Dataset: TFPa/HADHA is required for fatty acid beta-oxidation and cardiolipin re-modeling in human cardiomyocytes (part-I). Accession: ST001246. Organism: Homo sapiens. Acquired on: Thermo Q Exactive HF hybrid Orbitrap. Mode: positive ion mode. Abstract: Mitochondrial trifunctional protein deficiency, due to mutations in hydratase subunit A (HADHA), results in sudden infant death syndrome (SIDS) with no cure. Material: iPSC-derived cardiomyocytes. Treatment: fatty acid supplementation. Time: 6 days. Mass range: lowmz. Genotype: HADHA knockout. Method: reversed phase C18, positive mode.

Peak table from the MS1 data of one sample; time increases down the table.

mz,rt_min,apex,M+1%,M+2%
419.315,10.58,2.1e5,-,-
238.211,10.58,1.8e5,-,-
192.074,10.58,1.8e5,-,-
238.455,10.58,1.8e5,-,-
981.859,10.59,4.8e5,-,-
247.167,10.59,3.3e5,-,-
1008.894,10.59,2.5e5,-,-
973.760,10.60,3.2e5,-,-
226.951,10.60,2.5e5,-,-
216.923,10.61,2.5e5,-,-
214.952,10.61,2.1e5,-,-
213.231,10.61,1.8e5,-,-
214.080,10.61,1.3e6,-,-
214.071,10.61,2.6e5,-,-
151.027,10.61,2.2e5,-,-
210.314,10.61,2.0e5,-,-
324.217,10.62,8.3e5,-,-
130.165,10.62,3.0e5,-,-
532.440,10.62,2.7e5,-,-
893.757,10.62,2.2e5,-,-
492.405,10.63,1.0e6,-,-
983.803,10.63,8.3e5,92,28
413.266,10.63,8.1e5,26,-
1048.926,10.63,3.7e5,65,-
279.145,10.63,3.5e5,-,-
323.197,10.63,3.3e5,-,-
198.177,10.63,2.9e5,-,-
480.396,10.63,2.6e5,-,-
750.558,10.63,2.1e5,-,-
1062.940,10.63,2.0e5,-,-
317.115,10.63,1.9e5,-,-
144.175,10.64,8.5e5,-,-
968.860,10.64,3.5e5,-,-
149.016,10.64,2.1e5,-,-
913.762,10.64,2.1e5,78,-
325.220,10.64,2.1e5,-,-
200.192,10.64,1.9e5,-,-
214.109,10.65,2.2e5,-,-
887.745,10.66,3.1e5,61,-
997.899,10.66,1.8e6,40,-
908.807,10.66,1.5e6,70,-
882.795,10.67,2.1e6,61,-
231.700,10.67,5.7e5,23,-
857.781,10.67,4.8e5,-,-
942.843,10.67,3.5e5,-,-
231.951,10.67,3.5e5,-,-
231.707,10.67,3.3e5,-,-
935.826,10.67,3.0e5,-,-
231.958,10.67,2.3e5,-,-
218.084,10.67,2.2e5,-,-
914.817,10.69,2.1e6,67,29
866.814,10.69,4.1e5,-,-
908.861,10.69,2.2e6,54,22
940.832,10.69,1.6e6,53,-
206.189,10.69,1.1e6,-,-
206.195,10.69,6.7e5,-,-
206.440,10.69,5.7e5,-,-
206.445,10.69,3.3e5,-,-
578.522,10.70,1.7e6,-,-
552.507,10.70,1.5e6,17,-
871.716,10.70,6.8e5,68,-
857.654,10.70,4.1e5,-,-
194.117,10.70,2.5e5,-,-
892.827,10.71,1.0e6,51,-
821.272,10.71,2.8e5,-,-
906.847,10.72,2.3e6,57,-
212.950,10.72,1.6e6,-,-
917.828,10.72,1.0e6,72,-
188.054,10.72,7.5e5,-,-
668.635,10.72,3.6e5,-,-
883.759,10.73,2.5e6,18,-
1004.863,10.73,2.2e6,69,24
891.813,10.73,1.1e6,-,-
219.698,10.73,1.0e6,-,-
909.390,10.73,3.0e5,-,-
603.535,10.74,1.4e6,35,-
304.209,10.74,1.2e6,-,-
845.933,10.74,5.9e5,-,-
906.832,10.75,2.5e6,-,-
369.351,10.75,2.3e6,34,-
219.454,10.75,1.9e6,-,-
225.951,10.75,1.3e6,-,-
897.730,10.75,7.1e5,84,-
125.107,10.75,6.7e5,-,-
932.862,10.76,2.1e6,60,-
225.958,10.76,8.1e5,-,-
903.715,10.77,7.8e5,-,-
919.851,10.77,4.9e5,-,-
225.700,10.78,2.1e6,20,-
225.707,10.78,1.2e6,-,-
958.878,10.78,1.1e6,77,-
944.863,10.78,7.3e5,-,-
923.745,10.78,6.8e5,-,-
806.760,10.78,4.9e5,-,-
943.843,10.78,1.9e5,-,-
214.102,10.80,1.0e6,-,-
214.105,10.81,3.6e5,-,-
194.117,10.81,2.4e5,-,-
1030.878,10.82,3.4e5,-,-
247.167,10.82,2.7e5,-,-
